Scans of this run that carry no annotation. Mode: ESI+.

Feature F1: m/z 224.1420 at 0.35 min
(79.0554,11),
(93.0706,33),
(97.9708,5),
(101.9502,6),
(119.0493,4),
(121.0658,31),
(122.0691,4),
(153.9131,7),
(165.0554,100),
(165.9141,4),
(166.0583,10),
(167.9131,9),
(169.9063,4),
(185.8974,4)

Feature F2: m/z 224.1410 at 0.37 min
(79.0544,8),
(93.0707,40),
(120.9537,8),
(121.0651,27),
(138.9663,12),
(141.9592,5),
(163.9776,6),
(165.0551,100),
(165.9114,5),
(166.0587,13),
(166.9598,30),
(167.9120,10),
(167.9613,5),
(184.9696,5)

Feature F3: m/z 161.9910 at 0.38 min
(82.0145,100),
(83.0157,16),
(84.0123,11),
(100.0239,4),
(120.9577,3),
(121.9594,7),
(123.9563,4),
(124.9572,25),
(142.9671,4)

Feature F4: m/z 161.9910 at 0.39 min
(82.0144,100),
(82.9316,3),
(83.0154,22),
(84.0064,4),
(84.0141,9),
(84.9572,4),
(100.0249,5),
(121.9560,6),
(123.0378,5),
(123.9566,8),
(124.9581,43),
(127.0011,3),
(131.0007,5)

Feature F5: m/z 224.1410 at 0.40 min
(79.0540,6),
(93.0710,34),
(97.9689,7),
(101.9511,5),
(120.9519,4),
(121.0664,26),
(137.9652,4),
(138.9696,5),
(153.9119,5),
(165.0560,100),
(165.9135,9),
(166.0595,10),
(166.9588,15),
(167.9116,8)

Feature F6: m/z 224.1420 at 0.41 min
(58.0666,3),
(79.0543,9),
(90.9792,3),
(93.0708,33),
(94.0747,3),
(97.9691,5),
(119.0500,4),
(121.0655,38),
(165.0557,100),
(166.0582,10)

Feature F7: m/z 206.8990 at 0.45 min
(58.0661,3),
(124.0768,4),
(170.0808,3),
(172.0968,18),
(188.0921,5),
(190.1080,100),
(191.1105,9)

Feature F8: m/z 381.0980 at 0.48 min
(188.0350,33),
(193.0745,28),
(201.0158,87),
(219.0254,100),
(221.0256,22),
(287.0663,23),
(321.9954,62)

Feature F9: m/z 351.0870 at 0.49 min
(127.0389,14),
(128.0701,14),
(174.0752,63),
(184.0470,13),
(194.0768,14),
(208.0600,64),
(238.0688,17),
(252.8249,12),
(256.0840,20),
(269.1134,100),
(270.1174,12),
(299.1232,28),
(317.1341,82),
(335.1443,30)

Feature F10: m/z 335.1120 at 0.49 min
(114.0924,12),
(158.0820,60),
(175.1090,12),
(194.0817,10),
(208.0610,52),
(238.0712,23),
(253.1188,91),
(254.1225,14),
(256.0823,24),
(265.1193,11),
(283.1293,14),
(301.1401,100),
(302.1435,14),
(319.1503,20)

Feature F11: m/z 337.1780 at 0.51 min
(114.0922,13),
(158.0822,67),
(175.1084,11),
(194.0821,9),
(208.0612,55),
(238.0713,25),
(253.1189,88),
(254.1217,13),
(256.0821,25),
(265.1191,10),
(283.1292,14),
(301.1403,100),
(302.1426,16),
(319.1505,18)

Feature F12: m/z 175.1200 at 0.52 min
(84.0451,32),
(107.0008,4),
(129.1030,23),
(130.0507,17),
(130.0872,4),
(158.0820,100),
(158.1183,3),
(159.0850,10)

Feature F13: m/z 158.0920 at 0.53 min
(72.0446,14),
(76.9984,13),
(79.0215,9),
(84.0450,13),
(85.0291,41),
(86.0043,13),
(97.9953,57),
(107.0007,100),
(107.9992,14),
(111.0921,12),
(112.0763,13),
(116.0060,47),
(130.0503,15),
(130.0871,60)

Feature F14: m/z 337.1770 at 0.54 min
(111.0444,10),
(114.0925,12),
(158.0816,64),
(175.1082,10),
(194.0820,9),
(208.0616,55),
(238.0705,25),
(253.1179,84),
(254.1221,14),
(256.0822,27),
(283.1285,16),
(301.1395,100),
(302.1427,16),
(319.1491,20)

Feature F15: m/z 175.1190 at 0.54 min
(84.0448,33),
(86.0042,3),
(97.9950,13),
(107.0006,21),
(116.0061,17),
(129.1032,23),
(130.0505,17),
(130.0874,4),
(137.0026,7),
(158.0822,100),
(159.0851,9)

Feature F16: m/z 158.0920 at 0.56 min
(76.9984,14),
(79.0221,10),
(85.0294,16),
(86.0041,12),
(97.9953,57),
(98.9934,10),
(99.9904,6),
(107.0009,100),
(107.9990,13),
(108.9968,7),
(114.9868,7),
(116.0063,57),
(117.0046,7),
(130.0876,21)

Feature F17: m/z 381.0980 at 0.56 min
(150.9517,44),
(182.9674,40),
(191.9529,43),
(201.0177,53),
(218.9745,33),
(219.0216,64),
(226.9862,31),
(270.9771,50),
(284.9951,32),
(288.9798,100),
(302.9320,25),
(302.9669,38),
(303.0547,22),
(306.9901,57)

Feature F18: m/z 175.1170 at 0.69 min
(76.9980,16),
(84.0451,15),
(86.0039,17),
(97.9950,50),
(107.0006,100),
(107.9990,9),
(108.9952,8),
(116.0055,79),
(129.1038,17),
(130.0495,10),
(134.9565,40),
(135.9505,12),
(137.0024,39),
(158.0817,63)

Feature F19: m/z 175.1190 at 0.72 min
(84.0451,32),
(129.1032,23),
(130.0505,16),
(130.0865,4),
(158.0823,100),
(158.1188,5),
(159.0854,10)

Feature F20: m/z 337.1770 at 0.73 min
(114.0921,12),
(158.0820,63),
(175.1085,10),
(194.0821,8),
(208.0611,53),
(238.0714,25),
(253.1188,86),
(254.1215,12),
(256.0821,24),
(265.1185,9),
(283.1293,15),
(301.1402,100),
(302.1432,16),
(319.1502,18)

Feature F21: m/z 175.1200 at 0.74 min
(84.0449,35),
(97.9949,5),
(107.0006,13),
(116.0064,10),
(129.1030,25),
(130.0509,18),
(130.0872,4),
(134.9571,3),
(158.0824,100),
(159.0856,11)

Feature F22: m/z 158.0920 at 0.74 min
(67.9926,6),
(72.0451,7),
(76.9985,14),
(79.0214,8),
(85.0291,16),
(86.0045,17),
(97.9951,62),
(107.0007,100),
(107.9973,12),
(112.0777,7),
(114.9872,8),
(116.0058,62),
(130.0506,7),
(130.0871,32)

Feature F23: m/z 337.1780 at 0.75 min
(158.0821,67),
(175.1085,11),
(185.0921,9),
(194.0820,10),
(208.0608,65),
(238.0727,28),
(253.1187,90),
(254.1220,17),
(256.0816,29),
(265.1180,9),
(283.1304,15),
(301.1397,100),
(302.1419,13),
(319.1512,21)

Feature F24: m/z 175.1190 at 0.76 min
(84.0451,35),
(86.0040,8),
(97.9950,24),
(98.9936,5),
(107.0011,55),
(108.0006,4),
(116.0065,41),
(129.1034,22),
(130.0508,19),
(130.0864,5),
(134.9562,9),
(137.0029,17),
(158.0822,100),
(159.0844,10)

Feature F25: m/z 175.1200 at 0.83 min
(76.9983,9),
(84.0444,12),
(86.0045,11),
(97.9951,59),
(98.9916,6),
(107.0009,100),
(107.9988,12),
(116.0061,71),
(129.1030,10),
(130.0513,8),
(134.9570,23),
(137.0026,25),
(146.0082,7),
(158.0812,47)

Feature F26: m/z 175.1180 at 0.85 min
(76.9984,12),
(84.0455,12),
(86.0036,18),
(97.9952,57),
(98.9949,8),
(107.0005,100),
(107.9983,11),
(116.0061,81),
(117.0025,12),
(129.1033,13),
(130.0502,7),
(134.9573,22),
(137.0023,24),
(158.0824,52)

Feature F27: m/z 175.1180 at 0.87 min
(76.9982,8),
(79.0238,7),
(84.0451,13),
(86.0037,10),
(97.9954,53),
(107.0010,100),
(107.9985,8),
(116.0066,74),
(117.0051,10),
(129.1019,8),
(130.0492,7),
(134.9575,27),
(137.0021,22),
(158.0816,34)

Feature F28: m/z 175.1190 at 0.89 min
(58.9876,8),
(76.9977,11),
(84.0446,14),
(86.0038,13),
(97.9950,39),
(107.0007,100),
(107.9984,12),
(116.0061,74),
(117.0030,8),
(130.0512,6),
(134.9572,29),
(137.0016,20),
(158.0826,39),
(158.9605,5)

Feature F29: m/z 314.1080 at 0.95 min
(97.0294,40),
(136.0627,100),
(137.0648,8),
(143.0172,4),
(164.0578,5),
(178.0737,5),
(179.0370,5),
(250.0940,3),
(296.0816,8)

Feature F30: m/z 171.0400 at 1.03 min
(72.9379,10),
(89.9410,42),
(96.9617,100),
(107.0135,25),
(109.0292,48),
(112.9564,37),
(125.0255,19),
(127.0405,31),
(128.9327,20),
(128.9516,59),
(130.9677,58),
(131.9324,13),
(153.0188,78),
(158.0822,17)

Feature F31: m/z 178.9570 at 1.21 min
(84.9588,33),
(86.0020,25),
(97.9696,93),
(97.9949,28),
(107.0011,98),
(107.9999,23),
(116.0062,96),
(119.0515,40),
(120.9893,26),
(134.9573,100),
(136.9561,21),
(139.0014,66),
(141.9603,36),
(147.0452,72)

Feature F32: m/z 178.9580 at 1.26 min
(67.9935,13),
(84.9599,13),
(86.0043,16),
(97.9697,98),
(97.9947,30),
(107.0011,100),
(107.9989,11),
(116.0070,74),
(119.0505,25),
(120.9919,25),
(134.9572,86),
(139.0012,73),
(141.9597,37),
(147.0464,52)

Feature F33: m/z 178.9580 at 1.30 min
(79.0203,17),
(86.0040,18),
(95.9739,15),
(97.9693,98),
(97.9945,43),
(98.9630,15),
(98.9893,21),
(107.0009,80),
(108.9974,11),
(116.0061,100),
(120.9913,14),
(134.9572,88),
(139.0001,73),
(141.9598,41)

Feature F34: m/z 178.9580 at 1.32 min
(76.9978,13),
(84.9613,19),
(86.0049,11),
(97.9695,100),
(97.9952,25),
(98.9623,23),
(100.9329,11),
(107.0008,90),
(107.9983,11),
(116.0061,75),
(120.9906,18),
(134.9569,71),
(139.0009,73),
(141.9586,31)

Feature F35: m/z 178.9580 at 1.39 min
(76.9963,17),
(79.0219,13),
(86.0042,21),
(97.9694,100),
(97.9942,32),
(98.9623,22),
(100.9335,12),
(107.0009,82),
(116.0067,70),
(117.0053,15),
(120.9903,13),
(134.9565,51),
(139.0018,57),
(141.9592,52)

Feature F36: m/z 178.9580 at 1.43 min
(84.9597,14),
(95.9738,15),
(97.9693,100),
(97.9958,40),
(98.9632,19),
(107.0007,86),
(113.9656,10),
(116.0061,72),
(117.0046,12),
(120.9905,13),
(134.9573,42),
(139.0015,47),
(140.9975,9),
(141.9587,43)

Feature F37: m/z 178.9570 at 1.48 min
(97.9693,32),
(97.9951,16),
(107.0011,27),
(108.0560,16),
(110.0726,13),
(116.0062,21),
(134.9556,12),
(135.0672,20),
(137.0830,41),
(138.0667,70),
(139.0001,19),
(141.9577,11),
(163.0620,100),
(164.0656,7)

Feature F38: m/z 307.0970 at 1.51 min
(139.0398,100),
(140.0432,8),
(151.0405,5),
(163.0398,9),
(169.0494,4),
(181.0497,11),
(223.0601,3),
(230.9172,11)

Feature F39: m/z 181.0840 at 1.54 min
(97.9694,100),
(98.9610,12),
(100.9321,9),
(108.0554,13),
(113.9646,12),
(135.0451,24),
(135.0677,14),
(137.0831,25),
(138.0667,50),
(141.9601,45),
(163.0394,80),
(163.0627,68),
(164.0424,12),
(164.0671,8)

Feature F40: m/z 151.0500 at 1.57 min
(70.9413,4),
(72.9378,53),
(95.0495,3),
(102.9299,7),
(111.9677,6),
(111.9863,6),
(113.9645,100),
(117.9179,4),
(123.0460,19),
(132.9430,14),
(133.0294,7),
(135.9300,5)

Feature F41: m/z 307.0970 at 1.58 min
(139.0399,100),
(140.0433,10),
(151.0399,6),
(163.0398,11),
(169.0510,4),
(181.0499,11),
(195.0657,3),
(200.9067,4),
(223.0605,4),
(230.9178,38)

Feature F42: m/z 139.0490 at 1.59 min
(67.9934,10),
(76.9987,25),
(86.0036,33),
(93.0346,9),
(97.9703,14),
(97.9964,14),
(98.9620,100),
(98.9840,35),
(100.9573,26),
(102.0146,32),
(107.0014,22),
(111.0459,20),
(116.0054,25),
(121.0285,26)

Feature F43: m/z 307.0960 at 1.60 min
(139.0396,79),
(140.0444,9),
(151.0408,6),
(163.0404,9),
(169.0512,3),
(181.0500,8),
(200.9074,10),
(212.9061,7),
(228.9221,6),
(230.9175,100),
(231.9181,6),
(232.9174,6),
(249.8745,5)

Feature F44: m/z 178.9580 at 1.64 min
(79.0218,10),
(86.0009,10),
(95.9743,14),
(97.9693,100),
(97.9949,37),
(98.9615,15),
(106.9999,60),
(107.9972,7),
(116.0060,53),
(120.9894,16),
(134.9564,28),
(139.0004,52),
(141.9591,38),
(163.0379,8)

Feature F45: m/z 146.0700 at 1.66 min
(62.0185,3),
(79.0229,3),
(91.0549,8),
(105.9818,6),
(114.9881,10),
(117.0609,4),
(118.0660,100),
(119.0688,11),
(123.9925,3),
(134.9211,10)

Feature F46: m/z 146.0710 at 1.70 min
(62.0188,24),
(79.0217,35),
(91.0543,9),
(96.9619,12),
(103.9556,17),
(105.9540,15),
(105.9818,49),
(106.9802,11),
(114.9877,100),
(115.9859,17),
(116.9101,22),
(118.0660,36),
(123.9939,23),
(134.9205,79)

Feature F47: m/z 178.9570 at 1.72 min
(76.9989,12),
(86.0039,17),
(97.9694,100),
(97.9946,24),
(98.9620,17),
(107.0005,58),
(116.0069,41),
(120.9916,11),
(124.0511,19),
(134.9577,56),
(139.0014,59),
(141.9585,49),
(145.0230,12),
(163.0401,21)

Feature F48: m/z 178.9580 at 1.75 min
(95.9755,4),
(97.9689,49),
(97.9939,12),
(98.9620,5),
(100.9314,4),
(107.0005,30),
(113.9643,4),
(116.0057,21),
(120.9915,6),
(124.0514,100),
(125.0540,8),
(134.9575,16),
(139.0015,21),
(141.9605,24)

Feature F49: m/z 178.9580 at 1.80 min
(86.0039,19),
(95.9749,11),
(97.9695,100),
(97.9949,31),
(98.9631,15),
(100.9336,16),
(107.0005,52),
(116.0069,55),
(120.9882,12),
(124.0519,13),
(134.9573,32),
(139.0018,59),
(141.9603,57),
(163.0406,14)

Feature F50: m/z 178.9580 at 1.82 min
(95.9732,8),
(97.9693,100),
(97.9943,22),
(98.9612,15),
(98.9925,8),
(107.0011,44),
(113.9625,8),
(116.0056,37),
(120.9906,16),
(124.0512,12),
(134.9574,26),
(135.0453,10),
(139.0015,37),
(141.9591,31)

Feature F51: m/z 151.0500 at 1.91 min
(72.9379,25),
(77.0393,5),
(95.0502,10),
(105.0355,5),
(107.0493,10),
(111.9692,3),
(113.9650,54),
(123.0449,100),
(124.0493,8),
(125.0601,7),
(132.9424,4),
(133.0296,50),
(134.0325,7),
(135.0441,9)

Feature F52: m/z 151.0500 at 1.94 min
(70.9413,4),
(70.9578,4),
(72.9376,55),
(77.0395,4),
(95.0504,4),
(107.0502,7),
(111.9682,7),
(113.9646,100),
(123.0450,74),
(124.0480,5),
(125.0595,5),
(132.9416,4),
(133.0296,38),
(135.0459,6)

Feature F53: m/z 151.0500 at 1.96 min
(70.9419,4),
(70.9587,4),
(72.9376,53),
(95.0478,3),
(102.9307,5),
(111.9693,6),
(111.9837,5),
(113.9644,100),
(123.0450,24),
(125.0588,3),
(132.9408,6),
(133.0287,9),
(135.0430,3)

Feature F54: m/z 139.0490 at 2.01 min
(77.0011,28),
(79.0205,12),
(80.9736,12),
(86.0041,50),
(97.9948,12),
(98.9619,100),
(98.9859,70),
(100.9573,31),
(102.0143,29),
(106.9991,13),
(111.0455,29),
(116.0060,26),
(120.0452,21),
(121.0302,32)

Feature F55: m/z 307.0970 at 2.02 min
(139.0401,100),
(140.0430,8),
(151.0409,5),
(163.0400,9),
(169.0519,4),
(181.0501,10),
(223.0619,4),
(230.9175,25)

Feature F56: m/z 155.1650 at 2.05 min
(67.9938,3),
(72.9374,63),
(73.0764,54),
(74.0799,4),
(76.9991,7),
(83.0864,7),
(86.0044,7),
(97.9945,23),
(107.0006,50),
(108.9941,4),
(113.9646,100),
(114.9674,4),
(115.9657,4),
(116.0064,34)

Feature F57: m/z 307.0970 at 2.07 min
(139.0399,100),
(140.0431,8),
(147.0444,3),
(151.0397,6),
(163.0394,10),
(181.0505,11),
(200.9081,4),
(212.9073,4),
(223.0605,3),
(228.9224,3),
(230.9183,43),
(289.0691,4)

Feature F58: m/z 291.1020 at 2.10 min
(123.0451,44),
(124.0491,3),
(139.0401,100),
(140.0432,8),
(147.0450,16),
(151.0401,3),
(165.0553,22),
(207.0658,15)

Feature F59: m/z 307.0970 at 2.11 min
(112.0763,3),
(139.0401,100),
(140.0427,7),
(151.0397,6),
(153.0190,3),
(163.0387,6),
(169.0501,4),
(181.0501,10),
(200.9061,6),
(212.9079,4),
(230.9179,66),
(231.9198,4),
(232.9139,4),
(289.0691,9)

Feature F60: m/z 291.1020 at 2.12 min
(123.0453,38),
(139.0398,100),
(140.0439,9),
(147.0448,14),
(165.0550,17),
(167.0354,4),
(207.0653,12),
(214.9462,6),
(233.0462,3),
(275.0544,6)

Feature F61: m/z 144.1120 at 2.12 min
(71.0492,18),
(79.0223,4),
(84.0448,24),
(84.0814,33),
(91.0557,9),
(103.9564,9),
(105.9811,9),
(112.0764,100),
(113.0797,7),
(114.9872,13),
(115.9855,4),
(119.0500,12),
(123.9919,5),
(134.9202,12)

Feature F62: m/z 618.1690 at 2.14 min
(148.0604,4),
(151.0407,13),
(153.0195,4),
(163.0401,20),
(301.0717,100),
(302.0747,18),
(303.0763,3),
(319.0822,54),
(320.0863,10),
(321.0611,7),
(471.0924,75),
(472.0950,20),
(473.0959,4)

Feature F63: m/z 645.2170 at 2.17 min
(138.0676,4),
(153.0174,3),
(158.0820,5),
(175.1088,68),
(176.1120,7),
(195.0886,100),
(196.0909,10),
(301.0712,4),
(301.9514,4),
(319.0812,12),
(471.0947,14)

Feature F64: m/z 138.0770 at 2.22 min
(69.0450,16),
(76.9992,4),
(81.0457,3),
(83.0604,20),
(98.9624,23),
(98.9856,12),
(100.9580,4),
(106.9988,4),
(109.0399,13),
(110.0720,100),
(111.0562,7),
(111.0761,5),
(116.0030,3),
(123.0443,21)

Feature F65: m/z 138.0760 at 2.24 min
(69.0452,25),
(76.9995,10),
(79.0208,7),
(83.0615,30),
(86.0043,14),
(96.9606,10),
(98.9617,46),
(98.9852,34),
(100.9566,12),
(107.0002,12),
(109.0399,14),
(110.0720,100),
(111.0547,7),
(123.0433,19)

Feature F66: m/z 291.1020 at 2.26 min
(91.0564,52),
(123.0437,38),
(131.0524,12),
(136.9302,34),
(139.0396,82),
(147.0436,31),
(188.1021,16),
(188.1154,13),
(191.9535,21),
(204.9621,14),
(212.9378,16),
(214.9463,100),
(247.0578,15),
(249.0786,12)

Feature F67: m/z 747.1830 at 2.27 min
(123.0454,33),
(127.0400,48),
(139.0398,30),
(179.0343,23),
(263.0557,20),
(275.0550,45),
(287.0554,100),
(289.0703,25),
(305.0670,87),
(317.0657,42),
(409.0922,23),
(425.0880,59),
(443.0985,62),
(579.1140,26)

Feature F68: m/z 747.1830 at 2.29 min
(123.0453,35),
(127.0396,42),
(139.0399,23),
(179.0346,27),
(263.0547,21),
(275.0554,40),
(287.0562,100),
(299.0565,24),
(305.0654,67),
(317.0675,42),
(409.0944,26),
(425.0877,78),
(443.0977,65),
(579.1153,24)

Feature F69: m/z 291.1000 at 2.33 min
(123.0451,37),
(124.0474,4),
(139.0400,100),
(140.0433,9),
(147.0451,13),
(151.0411,4),
(163.0393,4),
(165.0558,22),
(207.0656,14),
(214.9464,7),
(231.0643,12),
(233.0854,4),
(259.0614,6),
(277.0708,8)

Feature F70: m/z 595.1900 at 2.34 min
(139.0381,33),
(147.0445,34),
(313.0699,29),
(379.0772,32),
(409.0889,28),
(415.1010,41),
(427.0997,44),
(433.1124,67),
(457.1140,100),
(475.1259,39),
(481.1120,29),
(511.1262,38),
(541.1332,32),
(559.1431,36)

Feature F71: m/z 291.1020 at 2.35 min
(123.0450,46),
(124.0484,4),
(139.0400,100),
(140.0433,8),
(147.0448,16),
(151.0398,4),
(165.0556,23),
(207.0658,16),
(249.0761,3)

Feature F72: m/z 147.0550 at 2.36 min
(91.0551,39),
(92.0585,4),
(114.9874,5),
(119.0499,100),
(120.0538,11),
(123.0439,4),
(134.9202,4)

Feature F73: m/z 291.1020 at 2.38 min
(123.0452,44),
(124.0484,4),
(139.0402,100),
(139.0752,5),
(140.0435,8),
(147.0452,16),
(165.0557,21),
(207.0661,15)

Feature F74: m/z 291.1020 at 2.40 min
(123.0452,44),
(124.0484,4),
(139.0399,100),
(140.0434,10),
(147.0453,17),
(165.0556,22),
(179.0716,3),
(207.0658,15)

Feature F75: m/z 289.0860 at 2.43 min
(123.0451,18),
(139.0399,100),
(140.0430,7),
(147.0453,7),
(151.0391,7),
(163.0398,10),
(165.0556,9),
(179.0708,4),
(205.0501,10),
(207.0655,6)

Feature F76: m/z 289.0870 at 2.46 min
(123.0449,25),
(139.0399,100),
(140.0439,8),
(147.0448,8),
(151.0406,6),
(163.0399,9),
(165.0551,11),
(179.0707,4),
(205.0502,8),
(207.0654,9)

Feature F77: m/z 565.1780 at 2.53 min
(379.0811,26),
(391.0810,16),
(409.0918,68),
(410.0947,17),
(427.1024,100),
(428.1053,25),
(481.1129,33),
(493.1128,16),
(499.1236,33),
(511.1234,70),
(512.1265,21),
(529.1342,53),
(530.1367,16),
(547.1437,38)

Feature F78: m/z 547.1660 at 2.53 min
(379.0820,36),
(391.0770,18),
(409.0919,52),
(427.1026,100),
(428.1031,22),
(469.1096,19),
(481.1135,58),
(482.1153,21),
(493.1111,22),
(499.1234,45),
(511.1239,78),
(512.1262,22),
(529.1326,60),
(530.1342,18)

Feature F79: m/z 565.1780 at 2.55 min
(379.0820,28),
(391.0817,17),
(409.0919,70),
(410.0948,20),
(427.1027,100),
(428.1055,25),
(475.1133,17),
(481.1125,34),
(493.1128,17),
(499.1215,30),
(511.1234,75),
(512.1265,22),
(529.1339,55),
(547.1440,33)

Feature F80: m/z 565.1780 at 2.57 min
(379.0816,56),
(397.0906,61),
(409.0925,74),
(427.1020,87),
(445.1110,56),
(451.1026,38),
(457.1114,56),
(469.1132,62),
(481.1134,58),
(493.1126,47),
(499.1228,64),
(511.1242,100),
(529.1346,93),
(547.1443,79)

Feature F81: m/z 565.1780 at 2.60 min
(379.0804,52),
(397.0915,70),
(409.0916,62),
(427.1009,67),
(445.1109,72),
(451.1014,42),
(457.1104,84),
(469.1118,73),
(481.1123,54),
(493.1134,57),
(499.1232,53),
(511.1225,88),
(529.1342,100),
(547.1442,89)

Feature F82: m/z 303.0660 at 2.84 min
(111.0092,7),
(123.0446,6),
(139.0406,43),
(151.0405,21),
(153.0186,37),
(161.0241,10),
(163.0390,7),
(179.0350,100),
(180.0367,7),
(203.0336,11),
(221.9850,7),
(224.9450,6),
(257.0446,7),
(287.0554,22)

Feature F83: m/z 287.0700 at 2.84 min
(123.0444,19),
(135.0448,25),
(139.0405,100),
(151.0402,12),
(153.0245,9),
(163.0400,14),
(165.0543,14),
(168.9175,11),
(170.9168,8),
(206.9370,12),
(208.9790,25),
(241.0474,9),
(247.0599,13),
(271.0640,11)

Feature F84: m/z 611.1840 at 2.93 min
(139.0408,25),
(284.9539,34),
(301.9525,11),
(303.0498,100),
(304.0481,11),
(343.9995,14),
(344.9695,12),
(357.9787,28),
(403.9987,21),
(405.0099,11),
(435.9919,15),
(495.0051,11),
(496.0064,50),
(574.0183,21)

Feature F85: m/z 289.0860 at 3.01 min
(123.0446,9),
(139.0396,100),
(140.0439,8),
(147.0462,5),
(151.0376,5),
(153.0184,6),
(163.0392,16),
(179.0725,8),
(203.0716,6),
(205.0496,8),
(231.0657,40),
(232.0697,7),
(250.8806,5),
(273.0736,6)

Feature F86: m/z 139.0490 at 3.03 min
(77.0020,6),
(79.0204,10),
(80.9746,6),
(83.0497,9),
(86.0043,19),
(96.9625,8),
(97.9709,6),
(98.9621,100),
(98.9846,72),
(100.9567,47),
(102.0135,17),
(111.0440,15),
(116.0122,5),
(121.0302,13)

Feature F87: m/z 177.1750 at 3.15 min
(93.0700,23),
(95.0880,29),
(95.9762,22),
(98.9619,100),
(107.0866,31),
(111.0429,17),
(116.9672,20),
(118.0869,16),
(121.1019,98),
(135.1181,23),
(137.9642,17),
(139.0022,44),
(149.0587,17),
(160.9889,17)

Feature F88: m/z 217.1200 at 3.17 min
(83.0494,9),
(89.0606,6),
(101.0609,9),
(111.0451,53),
(112.0479,3),
(127.0758,6),
(134.9572,7),
(136.9320,4),
(155.0714,100),
(156.0737,7),
(173.0817,68),
(174.0854,7),
(177.0911,4),
(199.0974,8)

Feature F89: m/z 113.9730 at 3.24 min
(58.0661,17),
(59.0688,10),
(65.0360,21),
(69.0681,10),
(70.0653,10),
(72.9364,25),
(72.9980,23),
(75.0275,10),
(77.0389,100),
(85.0684,10),
(89.9945,21),
(91.0563,14),
(92.9315,9),
(109.9086,11)

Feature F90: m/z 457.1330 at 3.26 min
(123.0451,100),
(124.0480,8),
(139.0402,67),
(140.0438,5),
(151.0398,16),
(167.0350,55),
(168.0377,5),
(273.0772,14),
(291.0868,4)

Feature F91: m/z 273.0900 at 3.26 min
(123.0451,100),
(139.0396,53),
(147.0456,24),
(149.9436,14),
(150.9521,29),
(152.9056,18),
(153.0190,38),
(165.9393,25),
(175.9191,30),
(179.9381,28),
(191.0704,14),
(193.9049,13),
(193.9305,55),
(195.9374,51)

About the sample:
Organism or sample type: Camellia sinensis
Study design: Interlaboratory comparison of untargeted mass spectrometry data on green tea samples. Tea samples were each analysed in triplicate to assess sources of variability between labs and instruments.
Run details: material: green tea
Title: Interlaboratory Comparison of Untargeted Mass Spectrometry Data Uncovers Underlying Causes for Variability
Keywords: natural products, green tea, comparison
